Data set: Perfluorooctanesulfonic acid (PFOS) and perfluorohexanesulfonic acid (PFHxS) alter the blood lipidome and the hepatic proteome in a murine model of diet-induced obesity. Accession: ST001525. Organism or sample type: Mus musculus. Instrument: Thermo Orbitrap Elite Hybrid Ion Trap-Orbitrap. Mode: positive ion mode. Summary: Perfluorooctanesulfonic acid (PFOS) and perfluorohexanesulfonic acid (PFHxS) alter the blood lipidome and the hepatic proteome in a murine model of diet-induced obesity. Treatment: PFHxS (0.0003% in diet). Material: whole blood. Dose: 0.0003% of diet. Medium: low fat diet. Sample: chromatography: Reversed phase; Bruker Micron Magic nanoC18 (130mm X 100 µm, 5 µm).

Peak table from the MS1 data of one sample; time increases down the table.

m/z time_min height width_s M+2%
414.840 2.91 2.3e3 28 -
534.863 2.91 2.1e3 14 -
490.853 2.91 2.0e3 19 -
350.864 2.91 2.0e3 12 -
504.869 2.91 1.7e3 19 -
592.866 2.91 1.6e3 22 -
601.088 2.91 1.6e3 29 -
492.817 2.91 1.6e3 24 -
500.874 2.91 1.6e3 18 -
566.799 2.91 1.4e3 14 -
578.851 2.91 1.4e3 11 -
486.858 2.91 1.4e3 20 -
472.842 2.91 1.3e3 19 -
666.848 2.91 1.1e3 8 -
368.901 2.91 1.0e3 9 -
451.037 2.91 1.0e3 9 -
596.132 2.91 9.5e2 31 -
453.052 2.91 9.3e2 17 -
434.882 2.91 8.8e2 8 -
505.104 2.93 7.1e3 31 -
577.126 2.93 5.5e3 47 -
579.106 2.93 4.5e3 89 27
527.069 2.93 2.1e3 25 -
452.870 2.93 2.0e3 15 -
596.155 2.93 9.9e2 46 -
380.969 2.93 8.7e2 16 -
483.063 2.93 8.5e2 16 -
734.806 2.93 7.0e2 11 -
720.790 2.93 6.2e2 17 -
653.124 2.95 1.1e3 42 -
564.836 2.95 8.8e2 20 -
645.284 2.95 8.7e2 6 -
532.809 2.95 6.4e2 15 -
926.269 2.98 1.8e3 15 -
702.213 2.98 1.2e3 9 -
565.071 2.98 1.1e3 29 -
777.233 2.98 1.1e3 8 -
707.169 2.98 7.4e2 9 -
469.106 2.98 6.5e2 21 -
431.092 3.00 1.4e3 20 -
760.201 3.00 8.1e2 15 -
1001.268 3.00 7.6e2 7 -
1151.281 3.00 6.6e2 20 -
1072.307 3.03 7.9e3 13 83
998.288 3.03 5.4e3 15 72
1147.326 3.03 4.2e3 24 51
1146.326 3.03 3.7e3 26 -
924.269 3.03 2.7e3 9 -
1220.345 3.03 2.6e3 26 90
1294.363 3.03 2.5e3 24 95
758.221 3.03 2.3e3 29 -
855.207 3.03 2.2e3 14 -
651.145 3.03 1.4e3 87 -
908.238 3.03 1.3e3 24 -
1078.264 3.03 1.3e3 23 52
909.239 3.03 1.3e3 26 -
982.257 3.03 1.3e3 23 -
1077.263 3.03 1.2e3 21 -
857.205 3.03 1.1e3 20 -
1224.345 3.03 1.0e3 18 -
760.220 3.03 1.0e3 18 -
834.220 3.03 8.8e2 7 -
1003.244 3.03 8.7e2 15 106
595.137 3.03 7.3e2 8 -
892.232 3.03 6.6e2 13 -
982.278 3.09 6.9e2 23 -
759.222 3.11 1.3e3 31 -
980.278 3.11 1.2e3 26 -
1153.282 3.11 7.0e2 17 -
507.084 3.19 1.2e3 28 -
743.193 3.19 7.7e2 41 -
430.888 3.23 3.5e3 7 -
432.885 3.23 2.7e3 9 -
434.882 3.23 1.4e3 10 -
447.123 3.23 1.4e3 21 -
454.867 3.23 1.0e3 10 -
450.873 3.23 6.8e2 9 -
1223.345 3.26 1.7e3 26 -
927.268 3.31 6.0e2 6 -
981.279 3.33 8.7e2 26 -
428.891 3.35 2.0e3 6 -
579.122 3.35 1.6e3 42 -
963.251 3.38 6.2e3 13 71
816.215 3.38 3.8e3 15 -
431.066 3.38 2.0e3 6 -
467.043 3.38 1.6e3 7 -
1189.306 3.38 1.5e3 7 -
447.100 3.38 1.2e3 47 -
1264.326 3.38 9.2e2 12 -
654.125 3.38 8.4e2 15 -
799.183 3.38 6.5e2 15 -
369.122 3.38 6.4e2 16 -
667.176 3.40 2.8e3 86 -
521.118 3.40 1.0e3 18 -
892.232 3.40 6.5e2 15 -
595.137 3.40 6.0e2 40 -
1190.305 3.48 8.9e2 29 -
818.212 3.50 1.2e3 21 -
507.102 3.50 6.8e2 57 -
1295.364 3.53 3.6e3 12 -
999.289 3.53 2.7e3 17 -
853.249 3.53 1.9e3 17 -
1224.345 3.53 1.0e3 12 -
1002.287 3.53 8.5e2 9 -
927.269 3.53 6.6e2 11 -
857.206 3.55 8.1e2 7 -
397.095 3.55 7.8e2 11 -
850.251 3.61 6.5e3 11 58
1146.326 3.61 3.8e3 11 83
998.288 3.61 3.7e3 15 -
1000.287 3.61 2.1e3 11 -
1072.307 3.63 7.2e3 12 77
1296.364 3.63 4.5e3 11 -
1220.345 3.63 3.0e3 12 104
1294.363 3.63 2.9e3 15 -
924.270 3.63 1.8e3 11 -
908.239 3.63 1.5e3 11 -
980.278 3.63 1.4e3 14 -
982.278 3.63 9.3e2 11 -
430.888 3.66 3.5e3 17 -
391.284 3.66 1.1e3 37 -
741.195 3.68 1.8e3 34 -
502.787 3.68 1.2e3 9 -
607.870 3.68 1.1e3 7 -
606.808 3.68 1.1e3 7 -
377.882 3.68 1.1e3 7 -
492.876 3.68 1.0e3 6 -
398.802 3.68 1.0e3 10 -
617.781 3.68 9.1e2 19 -
372.927 3.68 8.7e2 6 -
475.849 3.68 6.2e2 6 -
1037.270 3.71 6.4e3 15 91
815.214 3.71 5.1e3 22 -
1260.327 3.71 3.8e3 10 67
1111.289 3.71 3.3e3 24 101
382.837 3.71 3.1e3 9 -
376.820 3.71 3.0e3 9 -
1259.327 3.71 2.9e3 12 -
1185.307 3.71 2.6e3 16 -
889.233 3.71 2.0e3 43 69
496.770 3.71 1.6e3 7 -
497.831 3.71 1.2e3 6 -
612.825 3.71 1.2e3 7 -
491.814 3.71 1.2e3 6 -
726.757 3.71 1.1e3 6 -
611.763 3.71 9.8e2 6 -
722.864 3.71 9.4e2 7 -
518.752 3.71 8.1e2 7 -
487.921 3.71 7.5e2 6 -
652.146 3.71 6.8e2 25 -
486.858 3.71 6.4e2 9 -
1186.308 3.73 3.1e3 21 74
533.191 3.73 7.5e2 32 -
1149.326 3.81 9.1e2 22 -
373.105 3.81 8.2e2 57 -
1147.326 3.83 1.4e3 18 -
962.763 3.85 1.1e3 21 -
924.270 3.85 6.2e2 24 -
742.196 3.88 9.9e2 35 -
743.193 3.88 8.9e2 32 -
727.819 3.88 8.8e2 28 -
957.807 3.88 7.2e2 31 -
842.813 3.88 6.1e2 16 -
967.718 3.93 1.3e3 71 -
732.775 3.93 9.0e2 22 -
669.174 3.95 1.1e3 31 -
622.736 3.95 7.0e2 28 -
428.891 3.98 1.8e3 9 -
668.177 3.98 1.4e3 84 -
972.674 3.98 1.0e3 22 -
1087.668 4.30 6.3e2 6 -
850.251 4.39 3.2e3 6 47
1072.307 4.39 3.1e3 6 75
1037.270 4.39 2.7e3 6 86
776.580 4.39 1.9e3 4 -
1261.327 4.39 1.8e3 7 -
1111.289 4.39 1.6e3 15 -
1147.326 4.39 1.6e3 10 -
998.288 4.39 1.6e3 6 66
1222.347 4.39 1.4e3 7 -
1295.364 4.39 1.1e3 12 -
855.207 4.39 8.7e2 10 -
924.270 4.42 6.6e2 9 -
371.316 4.56 1.0e3 24 -
742.686 4.65 9.6e2 40 -
857.679 4.65 6.9e2 14 -
430.888 4.70 4.3e3 7 -
432.885 4.70 3.3e3 7 -
428.891 4.70 2.1e3 7 -
413.266 4.72 1.3e3 83 -
977.629 4.77 8.7e2 34 -
737.730 4.77 7.3e2 81 -
622.736 4.79 8.6e2 28 -
758.651 4.79 7.3e2 27 -
644.718 4.82 2.3e3 26 -
524.769 4.82 1.7e3 58 -
982.584 4.82 1.0e3 29 -
518.751 4.82 7.2e2 23 -
764.667 4.87 1.6e3 29 -
1097.579 4.87 6.4e2 6 -
